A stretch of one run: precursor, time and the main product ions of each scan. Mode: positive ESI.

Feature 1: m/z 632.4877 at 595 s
617.4532, 100; 405.3512, 82; 211.0930, 76; 423.3596, 68; 217.1581, 52; 406.3573, 40; 217.1948, 23; 205.1994, 20; 337.2853, 19; 327.2694, 19; 632.4927, 17; 212.1028, 16; 618.4767, 15; 189.1664, 15; 453.3687, 14; 311.2640, 14; 618.4454, 13; 424.3754, 12; 340.2719, 12; 565.4357, 12; 411.3677, 12; 191.1812, 11

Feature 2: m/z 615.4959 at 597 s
615.4905, 100; 407.3630, 59; 221.0797, 41; 423.3584, 39; 285.2178, 38; 405.3473, 36; 365.2765, 32; 541.4586, 31; 191.1795, 29; 325.3015, 27; 301.2623, 26; 292.1711, 24; 362.3408, 23; 347.2369, 23; 177.1648, 22; 275.2350, 22; 409.3456, 22; 205.1616, 22; 253.1144, 21; 321.2387, 21; 171.1231, 21; 475.4475, 21

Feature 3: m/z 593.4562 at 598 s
405.3527, 100; 406.3552, 34; 241.1979, 20; 269.2287, 17; 267.2126, 16; 201.1640, 16; 227.1796, 15; 407.3560, 15; 297.2596, 15; 283.2398, 14; 253.1924, 14; 309.2615, 13; 349.2864, 10; 175.1508, 10; 215.1831, 10; 191.1827, 9; 255.2079, 9; 591.4128, 9; 173.1346, 9; 189.1601, 9; 309.3294, 9; 177.1680, 8

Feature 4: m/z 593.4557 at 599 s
405.3542, 100; 406.3554, 39; 267.2085, 25; 187.1482, 20; 213.1651, 20; 227.1800, 17; 253.1975, 16; 336.3251, 15; 309.2586, 15; 175.1472, 14; 363.3057, 13; 335.2737, 13; 337.2953, 12; 421.3413, 11; 189.1637, 10; 411.3586, 9; 201.1636, 9; 407.3589, 9; 268.2132, 8; 215.1828, 8; 423.3624, 8; 173.1406, 8

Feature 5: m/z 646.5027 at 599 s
407.3673, 100; 408.3700, 48; 269.2281, 42; 203.1791, 40; 201.0364, 38; 423.3634, 33; 405.3522, 28; 406.3621, 25; 217.1970, 24; 205.1923, 20; 191.1801, 19; 189.1646, 19; 424.3701, 15; 271.2417, 14; 311.2712, 13; 313.2903, 12; 241.1988, 12; 412.3662, 12; 312.2735, 11; 325.2834, 11; 204.1836, 11; 225.1148, 11

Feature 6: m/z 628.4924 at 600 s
405.3534, 100; 406.3557, 55; 423.3600, 40; 424.3650, 20; 421.3508, 15; 626.4654, 11; 259.2029, 10; 201.1647, 10; 335.2708, 9; 281.2272, 9; 363.3009, 9; 313.2709, 9; 411.3676, 9; 625.4422, 8; 312.3265, 8; 395.3672, 8; 437.3503, 7; 199.1458, 7; 285.2148, 7; 257.2267, 7; 409.3435, 7; 299.2420, 7

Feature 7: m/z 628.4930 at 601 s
405.3528, 100; 423.3623, 49; 406.3559, 40; 421.3496, 26; 269.2269, 19; 424.3705, 15; 347.2256, 13; 299.0565, 13; 267.2053, 12; 175.1443, 12; 215.1761, 12; 285.2795, 11; 411.3535, 11; 245.2289, 11; 185.1286, 10; 281.2270, 10; 625.4645, 9; 626.6513, 9; 203.1608, 9; 334.2444, 9; 479.3540, 9; 179.0756, 9

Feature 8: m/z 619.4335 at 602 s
619.4332, 100; 197.0776, 23; 445.3437, 17; 617.4615, 4; 198.0832, 4; 463.3575, 4; 475.3702, 2; 405.3460, 2; 205.1987, 2; 225.1578, 2; 424.3592, 2; 259.2081, 2; 295.2444, 2; 191.1784, 2; 616.5759, 2; 446.3490, 2; 540.0059, 2; 411.3528, 2; 365.1717, 2; 423.3531, 2; 207.1088, 2; 261.1450, 2

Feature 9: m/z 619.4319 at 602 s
619.4330, 100; 197.0782, 27; 445.3407, 9; 253.2089, 5; 463.3586, 5; 408.3660, 5; 198.0829, 4; 617.4320, 3; 251.1866, 2; 237.1688, 2; 290.2411, 2; 617.4682, 2; 413.3608, 2; 446.3474, 2; 198.1679, 2; 225.1117, 2; 253.0907, 2; 464.3665, 2; 462.2662, 2; 195.1755, 2; 269.1669, 2; 423.3624, 2

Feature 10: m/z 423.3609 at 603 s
217.1604, 100; 423.3669, 63; 203.1785, 28; 241.1933, 24; 215.1798, 22; 243.2109, 21; 189.1625, 21; 259.2432, 21; 199.1480, 20; 281.2303, 19; 173.1356, 19; 219.1722, 18; 201.1629, 17; 218.1612, 16; 364.3099, 16; 175.1452, 16; 256.2140, 15; 191.1880, 13; 207.1944, 13; 299.2347, 13; 206.1975, 12; 252.1912, 12

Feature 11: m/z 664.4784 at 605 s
664.4771, 100; 661.4808, 72; 552.3496, 58; 662.4883, 57; 631.4380, 31; 245.0926, 26; 553.3602, 26; 633.4384, 24; 219.1737, 22; 634.4443, 21; 437.3477, 21; 423.3695, 20; 492.3292, 20; 352.3025, 18; 351.2941, 16; 334.2000, 15; 239.1267, 13; 223.0971, 13; 406.3507, 13; 440.2324, 12; 380.2055, 11; 260.1298, 11

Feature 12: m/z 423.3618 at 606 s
423.3646, 100; 217.1951, 48; 405.3530, 47; 217.1573, 36; 312.2348, 29; 245.2249, 29; 281.2307, 28; 406.3487, 26; 241.1942, 25; 255.2103, 23; 239.1818, 23; 219.1754, 21; 312.2717, 20; 297.2599, 20; 309.2542, 19; 185.1262, 18; 213.1629, 18; 233.1862, 18; 215.1802, 17; 173.1332, 16; 175.1469, 16; 201.1211, 15

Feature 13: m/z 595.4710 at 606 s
423.3614, 100; 424.3668, 35; 405.3485, 18; 267.2132, 15; 406.3545, 12; 217.1575, 9; 219.1738, 9; 421.3514, 9; 313.2672, 8; 595.4777, 8; 337.2707, 7; 593.2766, 6; 241.1947, 6; 229.1961, 6; 422.3494, 5; 297.2583, 5; 437.3410, 5; 177.1690, 5; 273.2245, 5; 175.1451, 5; 286.2295, 5; 425.3575, 5

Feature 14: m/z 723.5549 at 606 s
423.3586, 100; 421.3452, 90; 437.3398, 83; 721.4912, 72; 438.3434, 38; 453.3361, 35; 422.3478, 28; 424.3686, 22; 439.3544, 20; 451.3142, 18; 723.5455, 18; 435.3253, 16; 308.1482, 16; 267.0873, 15; 440.3557, 14; 377.3042, 12; 427.3171, 12; 469.3283, 12; 720.5001, 10; 299.1974, 10; 661.4543, 10; 467.3174, 9

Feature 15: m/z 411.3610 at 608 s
411.3636, 100; 393.3567, 15; 183.1127, 14; 203.1846, 14; 197.1352, 11; 215.1909, 9; 253.1983, 7; 204.0878, 7; 201.1331, 7; 229.1903, 7; 243.2311, 7; 237.1583, 7; 232.2068, 6; 375.2111, 6; 189.1718, 6; 259.2377, 6; 201.1573, 6; 351.3108, 6; 275.1544, 6; 258.1895, 5; 177.1628, 5; 336.1567, 5

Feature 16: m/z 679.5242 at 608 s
465.3285, 100; 423.3636, 72; 335.1974, 59; 677.4660, 56; 391.2596, 55; 595.4620, 48; 453.2165, 39; 679.5179, 38; 353.2083, 37; 327.0776, 34; 551.3308, 33; 392.2612, 24; 279.1362, 24; 676.4687, 22; 483.3446, 22; 439.2092, 22; 644.4276, 20; 336.1924, 17; 552.3364, 17; 565.3506, 17; 409.2715, 17; 405.3489, 16

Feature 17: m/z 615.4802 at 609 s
177.0877, 100; 193.1202, 57; 337.2367, 56; 309.2037, 41; 469.3484, 33; 325.2390, 12; 424.3615, 12; 497.3863, 12; 195.0634, 12; 310.2019, 11; 249.1427, 10; 197.0820, 10; 423.3574, 9; 430.3459, 8; 194.1187, 8; 181.0917, 8; 412.3622, 7; 189.1680, 7; 397.3408, 7; 265.1850, 6; 613.4274, 6; 613.3873, 6

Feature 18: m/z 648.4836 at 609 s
423.3658, 100; 286.1457, 95; 378.2241, 95; 405.3540, 78; 406.2253, 63; 633.4520, 58; 177.0860, 56; 304.1538, 54; 193.1182, 53; 424.3651, 36; 226.1260, 34; 322.1709, 33; 211.0932, 30; 648.4835, 30; 190.1208, 28; 265.1762, 26; 646.4423, 26; 217.1616, 26; 309.2025, 25; 337.2361, 23; 462.2869, 21; 287.1577, 20

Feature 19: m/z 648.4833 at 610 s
378.2257, 100; 286.1463, 85; 406.2219, 57; 405.3501, 51; 304.1521, 28; 245.1176, 27; 322.1671, 26; 423.3623, 25; 337.2290, 24; 434.2862, 20; 424.3740, 20; 190.1248, 20; 648.4778, 20; 645.4579, 19; 633.4433, 19; 350.1624, 18; 379.2306, 17; 287.1423, 16; 407.2242, 16; 265.1769, 16; 360.2196, 16; 305.1627, 14

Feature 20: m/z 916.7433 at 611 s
309.2784, 100; 310.2807, 22; 551.2636, 10; 353.3066, 5; 552.2702, 5; 916.7424, 4; 639.2842, 4; 311.2825, 3; 640.2844, 3; 830.5739, 3; 379.2011, 1; 856.5997, 1; 441.3674, 1; 312.2873, 1; 335.2933, 1

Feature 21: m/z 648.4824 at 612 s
304.1519, 100; 378.2235, 82; 322.1635, 73; 434.2924, 70; 286.1492, 67; 406.2225, 53; 423.3616, 38; 350.1594, 36; 405.3564, 36; 648.4816, 35; 190.1213, 31; 305.1594, 30; 258.1501, 29; 287.1477, 27; 276.1597, 27; 379.2223, 26; 177.0972, 23; 645.5000, 22; 490.3579, 21; 633.4462, 21; 244.1390, 21; 462.2754, 20

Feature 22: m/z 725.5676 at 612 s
423.3618, 100; 437.3397, 66; 290.1362, 56; 439.3564, 41; 336.1424, 40; 246.1501, 40; 453.3322, 39; 421.3472, 36; 435.3219, 29; 422.3482, 23; 337.1493, 22; 722.4750, 21; 228.0866, 19; 244.1320, 19; 392.2056, 18; 424.3614, 18; 205.1576, 16; 193.0866, 16; 201.1638, 15; 455.3402, 15; 723.5127, 15; 255.0879, 14

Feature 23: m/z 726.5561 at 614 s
423.3611, 100; 228.0846, 67; 336.1427, 61; 290.1365, 56; 421.3476, 55; 554.4061, 52; 437.3474, 45; 246.1469, 42; 442.2771, 42; 470.3505, 39; 318.1317, 39; 244.1326, 38; 424.3644, 37; 211.0624, 36; 340.2102, 36; 439.3592, 35; 453.3392, 33; 666.5217, 31; 255.0867, 31; 312.2151, 27; 182.0824, 23; 237.0869, 21

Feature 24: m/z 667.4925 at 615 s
423.3631, 100; 369.3087, 30; 665.4732, 25; 424.3611, 23; 351.3013, 20; 667.4831, 15; 421.3470, 13; 411.3566, 10; 259.2091, 10; 370.3063, 9; 425.3737, 9; 219.1712, 9; 352.3001, 8; 353.2349, 8; 314.2734, 8; 406.3558, 8; 232.0976, 7; 551.4955, 7; 237.2157, 7; 191.1929, 7; 352.3427, 7; 211.1235, 7

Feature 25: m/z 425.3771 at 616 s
175.1468, 100; 189.1635, 70; 191.1792, 65; 201.1645, 65; 243.2107, 58; 271.2359, 58; 425.3741, 55; 241.1951, 52; 407.3688, 48; 203.1776, 44; 207.1707, 44; 423.3633, 42; 269.2268, 41; 245.2241, 40; 229.1984, 39; 311.2730, 38; 215.1866, 36; 341.2821, 33; 187.1462, 30; 233.1896, 28; 255.2102, 27; 251.1765, 26

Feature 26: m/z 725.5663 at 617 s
294.1337, 100; 423.3624, 97; 437.3417, 56; 290.1400, 55; 424.3671, 41; 439.3520, 34; 421.3445, 34; 438.3451, 31; 336.1479, 29; 340.2088, 24; 219.1649, 23; 722.5391, 20; 723.5273, 20; 237.0746, 18; 453.3216, 18; 469.3365, 18; 470.3440, 17; 467.3093, 17; 257.1041, 16; 316.1139, 15; 455.3456, 15; 318.1267, 14

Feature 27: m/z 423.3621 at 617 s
423.3657, 100; 243.2135, 77; 217.1990, 55; 189.1629, 42; 201.1638, 34; 177.1648, 26; 257.2275, 26; 327.2702, 26; 187.1506, 25; 245.2284, 22; 323.2702, 22; 405.3471, 22; 205.1970, 21; 198.1438, 21; 232.2132, 21; 258.1934, 21; 271.2345, 20; 207.1739, 19; 285.2312, 19; 405.3666, 19; 283.2409, 18; 364.3151, 18

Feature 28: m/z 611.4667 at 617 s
423.3621, 100; 424.3651, 28; 405.3491, 18; 217.1576, 7; 425.3708, 5; 241.1954, 5; 191.1799, 5; 273.2264, 4; 217.1904, 3; 406.3532, 3; 609.6127, 3; 285.2218, 3; 327.2760, 3; 233.1936, 3; 219.1744, 3; 189.1624, 2; 339.2623, 2; 299.2409, 2; 269.2262, 2; 175.1483, 2; 297.2581, 2; 267.2142, 2

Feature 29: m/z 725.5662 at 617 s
437.3394, 100; 294.1356, 88; 423.3631, 71; 453.3332, 45; 439.3588, 30; 438.3421, 29; 312.1496, 22; 248.1225, 21; 276.1214, 19; 285.1857, 17; 295.1351, 16; 440.3658, 16; 230.1188, 15; 262.1462, 15; 451.3186, 15; 725.5613, 15; 425.3823, 14; 424.3648, 13; 336.1414, 13; 455.3481, 13; 421.3420, 13; 251.1934, 12

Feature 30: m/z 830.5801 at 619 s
830.5778, 100; 771.5530, 12; 334.1632, 12; 705.4970, 10; 335.1596, 8; 770.5554, 8; 768.5308, 8; 295.1158, 7; 772.5614, 7; 828.5443, 7; 297.1287, 6; 317.1593, 6; 650.5654, 6; 352.1678, 5; 316.1573, 5; 579.3527, 4; 307.1743, 4; 339.1373, 4; 778.6085, 4; 405.3480, 4; 775.5258, 4; 423.3572, 4

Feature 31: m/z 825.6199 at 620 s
334.1633, 100; 352.1757, 64; 353.1777, 28; 335.1685, 21; 306.1667, 17; 332.1475, 17; 288.1626, 10; 316.1548, 10; 464.3011, 8; 354.1777, 8; 770.5524, 7; 350.1624, 7; 243.1413, 7; 394.1817, 6; 307.1793, 6; 480.3351, 6; 215.1462, 5; 270.1512, 5; 242.1538, 5; 482.3106, 4; 529.3611, 4; 423.3764, 4

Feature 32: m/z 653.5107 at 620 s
423.3624, 100; 650.4670, 48; 651.4598, 30; 424.3612, 29; 425.3659, 15; 389.2057, 12; 208.1322, 9; 279.1682, 9; 215.1461, 9; 219.1736, 9; 369.3113, 9; 538.3420, 8; 399.3529, 8; 327.2771, 8; 410.2658, 8; 453.3455, 8; 405.3487, 8; 201.1301, 7; 207.2153, 7; 199.1085, 7; 286.1485, 7; 199.0824, 7

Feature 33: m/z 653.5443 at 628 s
264.1225, 100; 262.1088, 59; 192.1395, 28; 220.0966, 26; 280.1185, 20; 265.1245, 20; 282.1332, 15; 633.4480, 14; 263.1089, 13; 544.3573, 12; 190.1232, 12; 651.4720, 10; 211.0958, 10; 236.1324, 10; 218.1205, 7; 216.1004, 7; 234.1129, 5; 220.1353, 5; 432.2272, 5; 252.1293, 5; 338.2708, 5; 225.0713, 5

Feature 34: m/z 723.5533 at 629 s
423.3608, 100; 424.3649, 40; 467.3152, 34; 421.3469, 17; 468.3232, 16; 308.1486, 14; 469.3305, 14; 451.3176, 12; 403.3260, 11; 437.3396, 11; 405.3593, 10; 452.3395, 10; 453.3331, 9; 189.1615, 9; 267.1981, 9; 409.3449, 8; 719.5316, 8; 218.1648, 8; 435.3274, 8; 720.5427, 8; 721.5202, 8; 294.2024, 8

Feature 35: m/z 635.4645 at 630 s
635.4586, 100; 211.0930, 62; 605.4596, 38; 262.1090, 27; 264.1215, 24; 603.4386, 21; 423.3603, 20; 617.4468, 20; 633.4412, 19; 424.3654, 17; 633.4857, 12; 219.1770, 11; 405.3575, 11; 205.1948, 11; 337.2235, 10; 282.1380, 10; 190.1315, 9; 606.4796, 9; 395.3662, 9; 217.1620, 8; 633.6440, 7; 221.0988, 7

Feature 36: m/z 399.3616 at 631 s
399.3645, 100; 381.3466, 71; 199.1480, 36; 329.3214, 33; 273.2244, 29; 219.2124, 28; 177.1282, 27; 241.1969, 21; 303.3039, 21; 205.1569, 20; 177.1647, 19; 382.3582, 19; 325.2824, 18; 227.2140, 17; 313.2928, 17; 259.2364, 16; 289.2846, 15; 227.1743, 14; 243.2093, 14; 327.3063, 14; 273.2557, 13; 316.3056, 13

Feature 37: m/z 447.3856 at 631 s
393.3523, 100; 239.1783, 38; 225.1654, 25; 211.1395, 25; 367.3364, 22; 201.1617, 22; 173.1388, 19; 189.1297, 19; 394.3565, 18; 175.1089, 18; 299.2769, 16; 267.2074, 16; 445.2762, 16; 244.2231, 15; 183.1200, 14; 185.1315, 14; 229.1919, 13; 294.2324, 13; 268.2208, 13; 411.3663, 13; 193.1942, 13; 327.3002, 12

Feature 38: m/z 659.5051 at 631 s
659.5035, 100; 546.3745, 40; 547.3788, 18; 227.0942, 11; 434.2563, 10; 269.1065, 6; 207.0617, 5; 656.4742, 5; 405.3521, 5; 657.4963, 4; 544.3644, 4; 183.0955, 3; 225.0760, 3; 181.0829, 3; 218.2091, 3; 453.3546, 3; 657.6030, 3; 339.2575, 3; 416.2401, 3; 217.1593, 3; 397.3911, 2; 191.1778, 2

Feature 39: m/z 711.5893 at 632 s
423.3631, 100; 424.3646, 52; 692.4891, 28; 691.4821, 26; 439.3549, 13; 565.3389, 11; 405.3484, 10; 566.3502, 8; 453.2173, 7; 579.3545, 7; 425.3603, 7; 573.4863, 7; 440.3680, 6; 249.1869, 5; 379.3279, 5; 580.3595, 5; 235.2079, 4; 693.5701, 4; 229.1546, 4; 263.2432, 4; 709.5150, 4; 440.2092, 4

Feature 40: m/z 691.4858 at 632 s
691.4864, 100; 565.3495, 97; 423.3619, 59; 566.3447, 48; 439.2061, 45; 453.2122, 45; 327.0807, 41; 689.5203, 39; 579.3579, 34; 689.4739, 28; 437.3380, 22; 377.3289, 21; 267.1588, 18; 405.3508, 17; 688.5573, 16; 411.3710, 16; 567.3421, 14; 267.1196, 14; 439.3603, 14; 407.3549, 13; 454.2210, 13; 328.0875, 12

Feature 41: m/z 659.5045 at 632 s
659.5030, 100; 546.3751, 45; 547.3802, 27; 227.0907, 25; 657.4942, 13; 192.1409, 8; 657.6091, 8; 189.1650, 8; 228.1003, 8; 313.2664, 7; 225.0753, 7; 395.3713, 7; 656.4781, 7; 453.3575, 7; 208.0669, 6; 199.1043, 6; 217.1997, 6; 656.5191, 6; 203.1823, 5; 351.2454, 5; 592.5016, 5; 221.0401, 5

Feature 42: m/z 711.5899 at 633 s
423.3608, 100; 424.3643, 40; 691.4835, 25; 692.4877, 16; 565.3451, 13; 566.3486, 7; 693.4946, 5; 425.3698, 5; 209.1951, 4; 437.3378, 4; 453.2155, 4; 435.3864, 3; 708.5233, 3; 421.3431, 3; 439.3487, 3; 573.4851, 3; 552.3179, 3; 438.3392, 3; 189.1652, 3; 327.0830, 3; 440.3669, 3; 579.3655, 3

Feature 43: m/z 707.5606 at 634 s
423.3626, 100; 691.4848, 60; 424.3625, 27; 692.4805, 25; 565.3430, 23; 453.2210, 11; 566.3479, 11; 437.3450, 11; 579.3633, 11; 439.1988, 9; 377.3181, 9; 405.3575, 8; 439.3512, 6; 421.3508, 5; 267.2014, 5; 705.4838, 5; 550.4105, 5; 440.3616, 4; 704.5049, 4; 203.1807, 4; 407.3629, 4; 689.4749, 4

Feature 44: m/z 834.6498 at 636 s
834.6514, 100; 705.5020, 7; 311.2871, 7; 407.3666, 6; 547.4171, 6; 832.5916, 5; 831.5876, 5; 309.2716, 5; 310.2838, 5; 435.2799, 4; 423.3798, 4; 298.2568, 4; 337.1728, 4; 424.3745, 4; 607.4341, 3; 818.5598, 3; 580.3605, 3; 706.5103, 3; 443.2563, 3; 394.0130, 3; 271.0684, 3; 385.1669, 3

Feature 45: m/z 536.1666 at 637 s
299.0616, 100; 281.0510, 34; 282.2769, 30; 300.0598, 26; 344.9736, 24; 301.0585, 21; 359.0251, 19; 225.0423, 17; 415.0375, 17; 326.9677, 14; 534.5041, 12; 239.0953, 11; 360.0304, 11; 416.0384, 11; 346.9723, 11; 282.0545, 10; 534.4662, 9; 345.9751, 8; 251.0425, 7; 223.0685, 7; 533.5481, 7; 221.0806, 7

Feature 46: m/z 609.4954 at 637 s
495.2661, 100; 439.2241, 51; 313.2724, 50; 405.3510, 35; 423.3620, 24; 279.2306, 24; 607.4551, 21; 424.3694, 21; 333.2117, 21; 537.4990, 19; 591.4941, 18; 237.1575, 18; 189.1608, 17; 203.1761, 17; 349.2873, 16; 233.2262, 16; 261.2212, 15; 424.3291, 15; 252.1887, 14; 321.2531, 14; 473.3470, 14; 367.2224, 14

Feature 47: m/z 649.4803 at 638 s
617.4515, 100; 211.0938, 55; 618.4583, 34; 209.0799, 27; 647.4594, 23; 405.3508, 14; 619.4389, 14; 407.3580, 13; 649.4767, 13; 423.3617, 10; 406.3549, 8; 377.3176, 8; 424.3638, 7; 211.1468, 7; 217.1585, 6; 351.2975, 5; 620.4321, 4; 212.0957, 4; 339.2000, 4; 262.1046, 3; 218.1567, 3; 646.4410, 3

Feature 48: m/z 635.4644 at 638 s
603.4357, 100; 635.4558, 91; 197.0782, 62; 633.4428, 45; 604.4426, 44; 632.4880, 25; 211.0943, 23; 423.3624, 19; 633.4924, 19; 309.2554, 9; 632.5851, 8; 407.3656, 8; 405.3557, 8; 327.2634, 7; 183.1388, 7; 225.1141, 6; 195.1236, 6; 219.1772, 6; 192.1391, 6; 287.2769, 6; 605.4395, 6; 228.0865, 6

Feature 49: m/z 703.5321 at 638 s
177.0880, 100; 423.3602, 91; 265.1761, 85; 337.2327, 76; 425.3252, 50; 671.4642, 46; 437.3433, 39; 267.1211, 37; 359.0263, 32; 338.2329, 32; 691.4983, 30; 178.0874, 29; 405.3471, 29; 435.3268, 26; 550.4009, 24; 231.1673, 24; 409.3784, 23; 297.1323, 23; 453.2209, 22; 392.2601, 22; 299.0644, 22; 193.1161, 21

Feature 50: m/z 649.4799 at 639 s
617.4550, 100; 618.4551, 41; 619.4302, 39; 405.3540, 34; 211.0937, 31; 217.1576, 26; 406.3571, 23; 647.4571, 23; 649.4855, 21; 424.3669, 20; 423.3638, 20; 209.0794, 13; 620.4371, 12; 425.3658, 9; 377.3186, 7; 241.1931, 7; 225.1115, 6; 407.3624, 6; 267.2098, 6; 217.1945, 6; 309.2603, 6; 378.3195, 6

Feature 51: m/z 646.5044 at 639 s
405.3516, 100; 617.4519, 95; 423.3612, 83; 217.1576, 43; 618.4583, 39; 217.1968, 37; 424.3671, 34; 211.0939, 29; 377.3165, 28; 209.0796, 27; 406.3563, 22; 201.1631, 18; 189.1647, 18; 205.2005, 14; 327.2676, 13; 337.2352, 13; 619.4191, 11; 193.1189, 11; 298.1541, 10; 285.2196, 10; 219.1757, 10; 218.1631, 9

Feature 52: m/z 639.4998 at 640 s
423.3625, 100; 424.3676, 19; 405.3547, 11; 337.2322, 9; 636.4647, 7; 637.4749, 7; 425.3650, 6; 497.3854, 6; 177.1680, 6; 193.1193, 6; 273.2198, 5; 285.2235, 5; 411.3638, 4; 219.1729, 4; 217.1570, 3; 285.2541, 3; 203.1772, 3; 175.0151, 3; 196.1033, 3; 233.1857, 3; 403.3485, 3; 371.3309, 3

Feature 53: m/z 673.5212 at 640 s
177.0879, 100; 337.2339, 86; 265.1788, 57; 193.1191, 53; 497.3861, 23; 425.3260, 19; 498.3870, 16; 338.2291, 14; 203.1759, 14; 194.1235, 11; 407.3702, 11; 670.5064, 10; 671.6247, 10; 269.2265, 8; 199.1076, 8; 251.1884, 8; 395.3647, 8; 575.4912, 8; 178.0932, 7; 220.2144, 7; 209.1896, 7; 408.3651, 7

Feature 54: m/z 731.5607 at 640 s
731.5554, 100; 729.5414, 86; 459.3213, 20; 423.3643, 17; 703.4877, 16; 309.2027, 13; 203.1793, 11; 405.3561, 9; 407.3669, 9; 437.3435, 7; 253.1983, 7; 233.1602, 6; 453.3248, 5; 461.3285, 5; 189.1657, 5; 307.2453, 5; 460.3230, 4; 327.2363, 4; 211.1328, 4; 307.2054, 4; 729.3755, 4; 225.1125, 4

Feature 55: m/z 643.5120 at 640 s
337.2344, 100; 177.0886, 90; 193.1215, 67; 497.3805, 41; 405.3528, 39; 424.3636, 30; 423.3618, 20; 338.2346, 19; 194.1205, 13; 498.3889, 11; 407.3699, 10; 265.1765, 10; 178.0910, 9; 425.3703, 9; 339.2367, 9; 203.1808, 8; 364.3568, 8; 217.1608, 8; 406.3510, 8; 411.3603, 8; 223.1289, 7; 353.2623, 6

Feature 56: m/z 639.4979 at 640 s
423.3625, 100; 424.3622, 28; 177.0895, 18; 193.1222, 18; 497.3833, 15; 337.2317, 13; 233.1917, 10; 411.3625, 9; 637.4641, 9; 605.4532, 8; 179.1149, 8; 425.3991, 7; 421.3437, 7; 219.1697, 6; 425.3543, 6; 217.1498, 6; 267.2127, 6; 405.3660, 6; 636.4700, 5; 406.3597, 5; 241.0674, 5; 417.1379, 5

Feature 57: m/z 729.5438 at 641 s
729.5436, 100; 459.3192, 22; 407.3639, 14; 423.3641, 13; 233.1529, 9; 437.3317, 8; 438.3450, 8; 307.1890, 7; 309.1996, 7; 405.3479, 5; 460.3277, 5; 424.3669, 5; 440.3551, 5; 439.3565, 5; 329.2091, 5; 411.3304, 4; 215.1838, 4; 453.3376, 4; 350.1536, 4; 411.3668, 4; 727.5227, 4; 475.3112, 4

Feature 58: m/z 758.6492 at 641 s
283.2618, 100; 309.2799, 99; 310.2835, 18; 423.3642, 14; 575.5024, 9; 715.5458, 9; 257.1556, 8; 295.0887, 8; 407.3623, 8; 293.0620, 8; 411.3557, 7; 691.4893, 7; 423.3267, 7; 184.0747, 7; 284.2672, 7; 437.3352, 7; 756.5787, 6; 421.3448, 6; 233.1511, 6; 307.1610, 6; 424.3662, 6; 227.0930, 6

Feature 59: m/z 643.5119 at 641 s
177.0881, 100; 193.1189, 83; 337.2325, 68; 497.3844, 56; 338.2384, 32; 424.3649, 22; 423.3694, 21; 205.2022, 19; 353.2588, 16; 498.3896, 15; 191.1789, 14; 405.3496, 13; 425.3673, 12; 365.1992, 12; 171.1163, 10; 351.2548, 10; 641.4856, 10; 173.1367, 10; 265.1868, 9; 235.1666, 9; 640.5554, 9; 406.3499, 8

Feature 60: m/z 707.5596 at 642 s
437.3410, 100; 423.3619, 40; 438.3465, 30; 691.4819, 18; 424.3644, 12; 692.4932, 10; 565.3430, 9; 267.1957, 5; 453.3369, 4; 439.3480, 4; 579.3608, 4; 453.2205, 3; 425.3714, 2; 566.3484, 2; 405.3461, 2; 249.1844, 2; 580.3634, 2; 705.5134, 1; 439.1999, 1; 285.2227, 1; 255.2130, 1; 454.3406, 1

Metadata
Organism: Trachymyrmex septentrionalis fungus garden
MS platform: maXis
Run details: material: fungus garden; method: C18 reversed phase, ESI, maXis Q-TOF; extract: dichloromethane/methanol
Study: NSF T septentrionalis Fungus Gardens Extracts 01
